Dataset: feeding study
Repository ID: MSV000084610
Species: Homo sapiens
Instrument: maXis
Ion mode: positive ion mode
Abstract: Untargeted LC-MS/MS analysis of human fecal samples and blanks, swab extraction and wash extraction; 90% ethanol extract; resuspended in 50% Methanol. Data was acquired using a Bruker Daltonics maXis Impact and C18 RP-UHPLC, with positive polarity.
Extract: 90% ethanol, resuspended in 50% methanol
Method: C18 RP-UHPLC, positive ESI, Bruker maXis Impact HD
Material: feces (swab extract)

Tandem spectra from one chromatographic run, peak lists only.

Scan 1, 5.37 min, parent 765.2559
73.033, 11;
80.059, 11;
87.049, 15;
89.065, 57;
102.073, 33;
113.066, 5;
117.097, 7;
124.087, 36;
131.077, 8;
133.093, 100;
134.097, 7;
146.102, 20;
155.107, 14;
168.116, 6;
175.106, 6;
177.122, 43;
199.136, 4;
221.150, 9

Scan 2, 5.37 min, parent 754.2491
73.032, 11;
80.059, 13;
87.049, 14;
89.065, 56;
102.073, 33;
113.066, 4;
117.097, 7;
124.087, 36;
131.077, 7;
133.093, 100;
134.096, 6;
146.102, 20;
155.107, 13;
168.116, 7;
175.106, 5;
177.122, 40;
199.136, 4;
221.150, 8

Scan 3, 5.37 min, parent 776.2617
73.033, 10;
80.059, 11;
87.049, 14;
89.065, 53;
102.073, 31;
113.066, 4;
117.097, 7;
124.087, 36;
131.077, 7;
133.093, 100;
134.096, 7;
146.102, 20;
155.107, 15;
168.116, 7;
175.106, 6;
177.122, 44;
199.136, 4;
221.150, 9

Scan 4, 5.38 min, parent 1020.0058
80.059, 5;
87.049, 13;
89.065, 44;
102.073, 16;
113.066, 6;
117.097, 8;
124.087, 22;
131.077, 10;
133.093, 100;
134.096, 6;
146.102, 18;
155.108, 12;
168.116, 9;
175.106, 10;
177.122, 53;
199.136, 7;
221.150, 16;
265.179, 6

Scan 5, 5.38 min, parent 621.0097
73.033, 21;
80.059, 17;
87.049, 17;
89.065, 72;
102.073, 43;
111.079, 4;
113.066, 4;
117.097, 5;
124.087, 41;
131.077, 6;
133.093, 100;
134.096, 7;
146.102, 17;
155.107, 10;
168.116, 4;
175.106, 4;
177.122, 37;
221.150, 5

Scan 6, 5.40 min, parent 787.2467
73.030, 10;
80.057, 11;
87.046, 15;
89.062, 54;
102.070, 32;
113.062, 5;
117.094, 7;
124.083, 36;
131.073, 8;
133.089, 100;
134.093, 7;
146.097, 22;
155.103, 15;
168.111, 7;
175.100, 6;
177.116, 43;
199.130, 5;
221.144, 9

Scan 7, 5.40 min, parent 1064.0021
87.046, 14;
89.062, 44;
102.070, 16;
113.062, 6;
117.094, 8;
124.083, 23;
131.073, 11;
133.089, 100;
134.092, 6;
146.097, 18;
155.103, 14;
168.111, 9;
175.101, 10;
177.116, 55;
178.120, 5;
199.130, 8;
221.144, 16;
265.171, 6

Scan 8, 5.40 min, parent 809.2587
73.030, 9;
80.056, 10;
87.046, 14;
89.062, 52;
102.070, 31;
113.062, 5;
117.094, 8;
124.084, 36;
131.073, 8;
133.089, 100;
134.092, 7;
146.097, 21;
155.103, 15;
168.111, 7;
175.101, 7;
177.116, 44;
199.130, 4;
221.144, 9

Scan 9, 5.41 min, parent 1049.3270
80.056, 5;
87.046, 12;
89.062, 44;
102.070, 17;
113.062, 5;
117.094, 9;
124.084, 22;
131.073, 10;
133.089, 100;
134.093, 6;
146.097, 18;
155.102, 13;
168.111, 9;
175.101, 11;
177.116, 53;
199.130, 7;
221.144, 14;
265.171, 6

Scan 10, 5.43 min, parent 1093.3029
87.042, 14;
89.058, 46;
102.065, 14;
113.057, 6;
117.088, 9;
124.078, 22;
131.067, 11;
133.083, 100;
134.086, 7;
146.090, 17;
155.095, 12;
168.103, 9;
175.092, 11;
177.108, 55;
178.111, 5;
199.121, 8;
221.133, 17;
265.158, 7

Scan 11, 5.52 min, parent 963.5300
73.025, 6;
80.050, 6;
87.039, 15;
89.055, 50;
102.062, 21;
113.053, 6;
117.084, 9;
124.074, 28;
131.063, 10;
133.078, 100;
134.082, 6;
146.085, 21;
155.090, 13;
168.097, 10;
175.086, 10;
177.102, 50;
199.114, 6;
221.126, 14

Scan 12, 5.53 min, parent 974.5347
80.050, 6;
87.039, 13;
89.055, 47;
102.062, 21;
113.053, 6;
117.084, 9;
124.074, 29;
131.063, 10;
133.078, 100;
134.082, 6;
146.085, 21;
155.090, 13;
168.097, 11;
175.087, 10;
177.102, 52;
190.109, 5;
199.114, 7;
221.126, 14

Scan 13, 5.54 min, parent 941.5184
73.025, 6;
80.050, 7;
87.039, 13;
89.055, 51;
102.062, 26;
113.053, 5;
117.084, 9;
124.074, 32;
131.063, 9;
133.078, 100;
134.082, 7;
146.085, 22;
155.090, 15;
168.097, 10;
175.086, 9;
177.102, 46;
199.114, 5;
221.126, 13

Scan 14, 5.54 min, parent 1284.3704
87.039, 14;
89.055, 44;
102.062, 9;
113.053, 7;
117.085, 10;
124.073, 13;
131.063, 11;
133.078, 100;
134.082, 8;
146.085, 12;
155.090, 7;
159.093, 6;
168.097, 7;
175.087, 11;
177.102, 55;
219.111, 7;
221.126, 16;
265.150, 7

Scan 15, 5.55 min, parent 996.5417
80.050, 7;
87.039, 14;
89.054, 49;
102.061, 20;
113.053, 6;
117.084, 10;
124.073, 26;
131.062, 10;
133.078, 100;
134.081, 7;
146.085, 19;
155.089, 12;
168.097, 10;
175.086, 9;
177.101, 53;
199.113, 7;
221.125, 15;
265.149, 5

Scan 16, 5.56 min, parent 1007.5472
80.050, 6;
87.039, 15;
89.054, 47;
102.061, 18;
113.053, 5;
117.084, 10;
124.073, 24;
131.062, 9;
133.078, 100;
134.081, 6;
146.085, 20;
155.089, 11;
168.096, 10;
175.086, 9;
177.101, 51;
199.113, 6;
221.125, 15;
265.148, 5

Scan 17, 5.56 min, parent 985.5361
73.024, 6;
80.050, 6;
87.039, 14;
89.054, 48;
102.061, 19;
113.052, 6;
117.084, 10;
124.073, 29;
131.062, 10;
133.078, 100;
134.081, 7;
146.085, 21;
155.089, 13;
168.097, 9;
175.085, 8;
177.101, 51;
199.114, 7;
221.125, 14

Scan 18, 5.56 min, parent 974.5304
80.050, 6;
87.038, 15;
89.054, 51;
102.061, 23;
117.084, 10;
124.073, 29;
131.062, 10;
133.078, 100;
134.081, 8;
146.085, 19;
155.090, 13;
168.096, 11;
175.086, 9;
177.101, 52;
190.109, 6;
199.113, 6;
221.124, 16;
265.148, 6

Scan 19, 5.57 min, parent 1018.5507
80.050, 5;
87.039, 13;
89.054, 47;
102.061, 18;
113.053, 6;
117.084, 9;
124.073, 24;
131.062, 9;
133.078, 100;
134.081, 6;
146.085, 19;
155.090, 13;
166.080, 7;
168.097, 10;
175.085, 10;
177.101, 51;
199.113, 7;
221.124, 15

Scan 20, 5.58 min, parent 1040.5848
87.041, 14;
89.056, 50;
102.063, 16;
113.055, 6;
117.086, 10;
124.076, 25;
131.065, 10;
133.080, 100;
134.084, 6;
144.071, 7;
146.088, 18;
155.093, 10;
166.083, 8;
168.100, 8;
175.089, 10;
177.105, 52;
199.117, 6;
221.129, 16

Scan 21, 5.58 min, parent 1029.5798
87.041, 15;
89.056, 50;
102.063, 18;
113.055, 6;
117.086, 8;
124.076, 23;
131.065, 10;
133.080, 100;
134.084, 6;
144.071, 8;
146.088, 20;
155.093, 12;
166.083, 8;
168.100, 10;
175.089, 10;
177.105, 52;
199.117, 7;
221.129, 17

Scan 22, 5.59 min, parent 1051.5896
87.041, 13;
89.056, 47;
102.063, 17;
113.055, 7;
117.086, 9;
124.076, 23;
131.065, 9;
133.080, 100;
134.084, 6;
144.071, 8;
146.088, 18;
155.092, 10;
166.083, 8;
168.100, 9;
175.089, 11;
177.105, 55;
199.117, 6;
221.129, 17

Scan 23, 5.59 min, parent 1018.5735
87.040, 13;
89.056, 50;
102.063, 16;
113.055, 6;
117.086, 11;
124.075, 26;
131.064, 9;
133.080, 100;
134.084, 7;
144.071, 8;
146.088, 22;
155.092, 11;
166.083, 9;
168.100, 12;
175.089, 11;
177.105, 57;
221.129, 16;
265.154, 6

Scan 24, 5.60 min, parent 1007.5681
87.041, 15;
89.056, 47;
102.063, 19;
117.085, 10;
124.076, 24;
131.065, 10;
133.080, 100;
144.071, 10;
146.087, 20;
155.092, 11;
159.095, 7;
166.083, 11;
168.099, 10;
175.089, 10;
177.105, 56;
190.112, 6;
221.129, 14;
265.154, 7

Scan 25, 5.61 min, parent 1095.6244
87.041, 14;
89.057, 45;
102.065, 14;
117.087, 12;
124.076, 18;
131.066, 10;
133.081, 100;
144.072, 12;
146.089, 17;
155.094, 9;
166.085, 14;
168.101, 8;
175.091, 9;
177.106, 52;
188.097, 11;
190.114, 7;
221.132, 17;
232.122, 7

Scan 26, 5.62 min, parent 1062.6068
87.041, 11;
89.057, 46;
102.064, 18;
113.056, 7;
117.087, 10;
124.076, 22;
131.066, 9;
133.082, 100;
144.072, 14;
146.089, 18;
155.095, 7;
166.085, 17;
168.101, 9;
175.090, 12;
177.106, 56;
188.097, 14;
210.111, 7;
221.130, 19

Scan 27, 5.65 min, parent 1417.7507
339.266, 6;
357.276, 100;
358.279, 26;
359.284, 3;
375.286, 23;
376.290, 5;
749.568, 5;
767.577, 7;
768.580, 3;
847.532, 4;
865.541, 5

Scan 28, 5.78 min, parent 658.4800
73.025, 21;
80.051, 21;
87.040, 18;
89.056, 70;
102.063, 43;
117.086, 6;
124.075, 45;
131.064, 6;
133.080, 100;
134.083, 6;
144.071, 11;
146.087, 24;
155.092, 7;
166.083, 9;
168.100, 7;
177.104, 48;
188.095, 6;
221.128, 9

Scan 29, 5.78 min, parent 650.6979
73.025, 22;
80.051, 18;
87.040, 18;
89.056, 71;
102.063, 42;
117.086, 6;
124.075, 42;
131.063, 8;
133.080, 100;
134.083, 8;
144.071, 15;
146.087, 21;
155.092, 9;
166.083, 12;
168.099, 8;
177.104, 51;
188.095, 9;
221.129, 13

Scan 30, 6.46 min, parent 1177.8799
339.267, 6;
357.278, 100;
358.281, 26;
359.284, 3;
373.273, 3;
375.288, 16;
376.291, 4;
785.588, 12;
786.592, 6

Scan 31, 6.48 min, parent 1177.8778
339.266, 6;
355.261, 7;
357.278, 100;
358.281, 30;
359.284, 5;
373.272, 9;
375.288, 14;
376.292, 4;
783.572, 3;
785.589, 8;
786.591, 4

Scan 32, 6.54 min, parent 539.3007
97.064, 8;
121.100, 8;
123.042, 15;
123.079, 8;
137.059, 9;
149.094, 10;
165.090, 100;
177.089, 11;
181.082, 15;
193.082, 10;
195.097, 8;
205.121, 10;
209.080, 10;
237.109, 11;
245.046, 60;
251.124, 8;
293.136, 9;
295.149, 14

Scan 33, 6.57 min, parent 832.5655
123.041, 14;
123.079, 13;
137.057, 10;
193.083, 9;
195.096, 7;
197.078, 11;
223.092, 10;
255.118, 10;
283.112, 7;
299.257, 100;
300.260, 27;
325.156, 7;
379.220, 9;
422.265, 28;
423.269, 9;
440.275, 80;
441.279, 18;
443.228, 8

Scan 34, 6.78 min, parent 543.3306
95.085, 7;
97.064, 6;
123.041, 15;
123.079, 7;
137.056, 11;
165.051, 7;
165.091, 100;
166.093, 10;
179.067, 7;
181.083, 8;
209.076, 14;
221.115, 7;
237.109, 9;
239.086, 7;
245.046, 37;
246.049, 14;
253.107, 8;
283.115, 7

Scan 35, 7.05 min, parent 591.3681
97.064, 4;
123.040, 5;
123.080, 4;
133.084, 4;
137.056, 3;
151.076, 3;
165.090, 4;
180.101, 7;
181.084, 5;
195.098, 4;
197.077, 4;
237.110, 4;
255.123, 3;
271.115, 3;
299.134, 4;
301.153, 16;
533.364, 9;
591.368, 100

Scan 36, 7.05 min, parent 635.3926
89.059, 4;
123.041, 4;
123.080, 4;
137.056, 4;
177.112, 3;
181.082, 4;
195.096, 3;
221.138, 3;
223.088, 3;
237.110, 3;
255.117, 3;
295.112, 3;
295.147, 3;
329.159, 3;
577.391, 5;
578.392, 3;
633.315, 3;
635.395, 100

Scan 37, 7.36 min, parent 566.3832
97.065, 11;
123.040, 28;
123.080, 13;
137.055, 9;
165.090, 100;
166.094, 13;
179.068, 9;
181.081, 14;
197.078, 9;
223.095, 14;
237.107, 11;
267.121, 11;
295.112, 9;
295.149, 12;
307.152, 9;
427.352, 22;
428.363, 10;
563.398, 19

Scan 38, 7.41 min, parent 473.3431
97.063, 3;
121.100, 2;
123.042, 5;
123.079, 3;
137.058, 6;
137.096, 2;
149.095, 2;
155.008, 2;
165.092, 2;
181.081, 3;
197.075, 2;
209.076, 4;
237.109, 2;
255.117, 2;
267.119, 2;
306.278, 3;
471.345, 12;
473.343, 100

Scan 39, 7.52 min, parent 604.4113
97.064, 23;
123.042, 19;
137.055, 19;
156.047, 100;
173.074, 18;
179.104, 17;
181.084, 18;
184.041, 73;
195.098, 20;
197.076, 22;
201.068, 29;
209.078, 17;
211.092, 13;
229.153, 74;
237.108, 16;
269.131, 17;
329.155, 20;
332.162, 35

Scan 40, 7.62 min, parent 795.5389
123.041, 4;
137.057, 2;
181.083, 2;
193.083, 2;
195.098, 2;
197.078, 2;
209.077, 4;
223.091, 2;
253.102, 2;
255.120, 2;
267.121, 2;
283.115, 2;
323.146, 1;
351.173, 1;
369.186, 2;
403.191, 1;
459.218, 1;
795.541, 100

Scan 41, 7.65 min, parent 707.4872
123.042, 3;
123.078, 1;
137.057, 2;
177.110, 1;
179.102, 1;
181.082, 1;
183.063, 1;
193.082, 1;
195.096, 1;
197.077, 2;
207.099, 1;
209.079, 1;
255.121, 1;
329.155, 1;
369.182, 1;
381.191, 1;
385.181, 1;
707.487, 100

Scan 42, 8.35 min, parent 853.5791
115.075, 4;
123.041, 12;
123.080, 5;
137.056, 7;
181.082, 7;
195.099, 5;
197.079, 6;
209.080, 5;
211.096, 6;
237.108, 5;
255.118, 5;
269.131, 4;
311.144, 5;
329.156, 5;
381.189, 6;
415.195, 4;
477.228, 4;
853.581, 100

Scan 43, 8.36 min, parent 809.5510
123.040, 3;
123.079, 2;
137.057, 4;
165.084, 2;
181.082, 2;
193.084, 2;
195.097, 2;
197.077, 4;
209.078, 3;
211.093, 3;
237.109, 2;
253.138, 2;
255.120, 2;
269.135, 2;
271.114, 3;
307.151, 2;
341.154, 2;
809.554, 100

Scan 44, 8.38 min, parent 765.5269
97.064, 2;
123.041, 6;
123.079, 2;
137.056, 4;
181.082, 4;
195.098, 3;
197.077, 3;
209.077, 4;
211.092, 2;
235.131, 2;
255.120, 2;
267.117, 2;
269.138, 2;
293.172, 2;
329.154, 2;
341.157, 2;
763.405, 2;
765.527, 100

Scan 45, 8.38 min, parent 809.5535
123.041, 10;
123.079, 6;
137.057, 12;
165.089, 6;
181.082, 10;
197.074, 17;
209.077, 16;
211.093, 11;
223.095, 9;
237.109, 6;
255.117, 6;
295.147, 7;
323.141, 6;
329.153, 8;
385.178, 7;
403.193, 6;
415.191, 7;
809.554, 100

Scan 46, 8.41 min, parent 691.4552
123.041, 23;
137.056, 12;
169.085, 7;
181.083, 8;
193.082, 8;
197.076, 17;
209.077, 13;
211.092, 10;
223.093, 9;
237.107, 10;
255.116, 9;
311.146, 9;
329.153, 15;
385.181, 14;
387.194, 8;
403.193, 7;
689.365, 10;
691.456, 100

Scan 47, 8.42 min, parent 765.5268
123.042, 32;
123.080, 12;
193.082, 14;
195.099, 19;
197.077, 18;
209.077, 14;
211.093, 21;
237.107, 16;
253.140, 11;
293.135, 17;
295.150, 17;
311.144, 19;
325.160, 12;
385.174, 12;
403.204, 13;
415.191, 13;
763.462, 12;
765.526, 100

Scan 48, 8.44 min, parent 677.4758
123.040, 26;
123.079, 12;
137.056, 11;
179.065, 10;
179.102, 10;
183.065, 9;
195.098, 10;
197.076, 16;
209.078, 22;
223.094, 10;
249.107, 9;
255.121, 15;
271.113, 9;
329.151, 12;
357.149, 13;
381.183, 10;
403.189, 12;
677.476, 100

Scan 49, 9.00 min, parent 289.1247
83.049, 6;
97.065, 6;
101.057, 6;
107.086, 7;
109.063, 5;
111.043, 7;
121.101, 20;
123.078, 16;
139.074, 7;
147.116, 10;
287.123, 10;
289.122, 100

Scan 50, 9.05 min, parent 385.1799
95.084, 24;
109.100, 25;
121.061, 24;
121.099, 19;
123.041, 52;
123.080, 16;
137.055, 21;
139.074, 23;
163.071, 16;
179.104, 17;
181.084, 19;
183.061, 63;
193.081, 21;
197.077, 35;
209.076, 19;
237.108, 28;
255.117, 100;
383.198, 16

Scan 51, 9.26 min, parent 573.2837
97.064, 32;
123.040, 73;
137.056, 50;
181.081, 47;
183.060, 26;
193.081, 29;
195.099, 31;
197.076, 64;
209.077, 32;
211.092, 35;
237.109, 41;
239.121, 24;
251.123, 24;
255.117, 48;
267.117, 30;
311.145, 30;
329.156, 85;
571.477, 100

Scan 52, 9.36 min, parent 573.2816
123.040, 82;
137.056, 57;
181.082, 100;
193.079, 28;
195.098, 61;
197.076, 60;
209.074, 35;
211.092, 26;
221.114, 26;
237.108, 55;
255.119, 50;
267.120, 36;
295.152, 37;
313.159, 31;
325.163, 26;
329.153, 74;
571.480, 68;
573.281, 28

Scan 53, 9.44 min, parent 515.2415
97.064, 26;
123.040, 100;
123.079, 26;
137.056, 39;
165.050, 30;
181.083, 62;
183.061, 26;
195.097, 37;
197.076, 65;
209.078, 57;
235.127, 34;
237.108, 40;
251.121, 30;
255.118, 64;
267.120, 50;
271.111, 31;
283.261, 27;
325.160, 40

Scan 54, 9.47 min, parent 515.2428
123.040, 100;
123.080, 34;
137.055, 26;
138.062, 24;
153.089, 30;
177.087, 26;
181.082, 46;
195.097, 38;
197.075, 63;
209.076, 53;
235.130, 24;
237.109, 55;
251.123, 24;
255.121, 45;
256.263, 33;
267.120, 44;
311.143, 34;
325.157, 27

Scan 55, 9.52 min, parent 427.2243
109.100, 21;
123.040, 33;
123.079, 25;
123.116, 18;
137.095, 14;
161.135, 12;
163.071, 16;
165.090, 100;
179.067, 19;
179.104, 17;
181.083, 25;
209.076, 27;
223.092, 17;
237.109, 50;
255.115, 13;
267.118, 14;
295.150, 23;
427.223, 17

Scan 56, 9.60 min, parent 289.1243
93.066, 4;
95.049, 4;
97.065, 9;
101.060, 4;
105.070, 4;
107.085, 5;
109.066, 5;
111.044, 6;
123.082, 13;
125.018, 4;
135.077, 5;
135.115, 4;
137.094, 6;
139.111, 4;
147.114, 6;
179.106, 6;
287.105, 8;
289.123, 100

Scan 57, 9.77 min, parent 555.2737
123.041, 100;
123.079, 36;
137.057, 50;
181.082, 79;
195.096, 42;
197.077, 49;
209.076, 47;
237.107, 67;
255.118, 40;
293.133, 29;
295.118, 30;
295.150, 39;
309.131, 36;
309.166, 34;
311.145, 37;
551.628, 38;
552.634, 59;
553.291, 33

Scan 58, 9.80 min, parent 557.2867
123.041, 100;
123.078, 32;
137.057, 58;
179.067, 33;
181.082, 69;
183.062, 32;
195.098, 55;
197.077, 42;
209.076, 41;
235.129, 41;
237.108, 56;
251.122, 31;
255.120, 35;
295.150, 61;
311.144, 40;
329.155, 46;
555.269, 38;
557.293, 35

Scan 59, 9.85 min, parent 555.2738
123.040, 100;
123.079, 39;
137.056, 43;
179.067, 32;
181.082, 63;
193.083, 36;
195.098, 47;
209.076, 56;
235.129, 33;
237.108, 80;
251.123, 37;
255.119, 41;
295.151, 34;
297.130, 31;
309.129, 31;
311.143, 38;
552.633, 58;
553.296, 38

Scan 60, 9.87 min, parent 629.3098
123.040, 47;
123.080, 38;
137.057, 51;
181.081, 29;
183.061, 29;
193.085, 28;
195.099, 37;
197.077, 28;
209.076, 52;
237.108, 43;
255.117, 52;
295.149, 28;
311.148, 41;
313.161, 33;
323.146, 38;
329.154, 100;
341.156, 42;
627.497, 29
